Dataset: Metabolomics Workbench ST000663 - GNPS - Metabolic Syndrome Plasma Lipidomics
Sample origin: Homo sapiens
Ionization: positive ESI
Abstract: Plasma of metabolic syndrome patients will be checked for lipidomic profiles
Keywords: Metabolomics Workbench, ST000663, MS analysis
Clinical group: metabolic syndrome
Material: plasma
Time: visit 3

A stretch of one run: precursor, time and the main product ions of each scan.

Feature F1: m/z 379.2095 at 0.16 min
   Product m/z              I
-----------------------------
      149.0222             10
      172.9426             16
      214.9532            100
      232.9635             25
      256.9638             26
      257.0010             10
      258.9464             11
      258.9639             15
      274.9733             11
      275.0132             14

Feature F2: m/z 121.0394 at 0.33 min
   Product m/z              I
-----------------------------
       61.0632              7
       66.0325             29
       93.0401            100

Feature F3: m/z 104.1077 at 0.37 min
   Product m/z              I
-----------------------------
       58.0640             94
       59.0711             15
       59.9012              6
       60.0796            100

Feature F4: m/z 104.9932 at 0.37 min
   Product m/z              I
-----------------------------
       64.0179            100
      104.9931             71

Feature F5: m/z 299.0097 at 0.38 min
   Product m/z              I
-----------------------------
      135.0025            100
      186.9995              5
      217.0090             11
      217.0854             10
      258.0856             11
      299.0088             37

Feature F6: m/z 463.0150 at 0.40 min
   Product m/z              I
-----------------------------
      135.0026             65
      186.9930              9
      217.0056             19
      238.9969              8
      299.0082            100
      344.9998              5
      380.9907             17
      381.0899              7
      403.0067             20
      463.0117              6

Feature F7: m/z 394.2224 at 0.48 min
   Product m/z              I
-----------------------------
      135.0783             27
      161.0938             10
      197.0808             10
      209.1175            100
      281.1410             20
      359.1965             11
      377.1294             22
      377.1667             12
      377.1955             29
      394.2181             81

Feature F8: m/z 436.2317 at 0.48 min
   Product m/z              I
-----------------------------
      117.0559             27
      119.0499             20
      135.0819             51
      173.0953             15
      209.1165            100
      251.1260             39
      401.1617             23
      401.1931             58
      419.2045             34
      436.2298             58

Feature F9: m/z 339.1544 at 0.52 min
   Product m/z              I
-----------------------------
       98.9761             45
      158.9959            100
      177.0077             47
      203.0701             31
      219.0195             58
      219.0538             48
      237.0244             44
      262.1007             35
      279.0381             45
      321.1480             43

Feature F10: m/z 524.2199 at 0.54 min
   Product m/z              I
-----------------------------
       57.0360              5
       99.0811              8
      149.0342             12
      155.1021              5
      173.1145              5
      321.1371              5
      341.1530              4
      359.1319              5
      507.1978             40
      524.2188            100

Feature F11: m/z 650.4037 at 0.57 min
   Product m/z              I
-----------------------------
      119.0858             21
      219.1737            100
      415.2102             61
      432.2367             22
      650.4024             98

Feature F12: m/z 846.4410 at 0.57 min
   Product m/z              I
-----------------------------
      119.0862             14
      135.0809              6
      281.1388             13
      415.2104            100
      432.2367             43
      846.4376             14
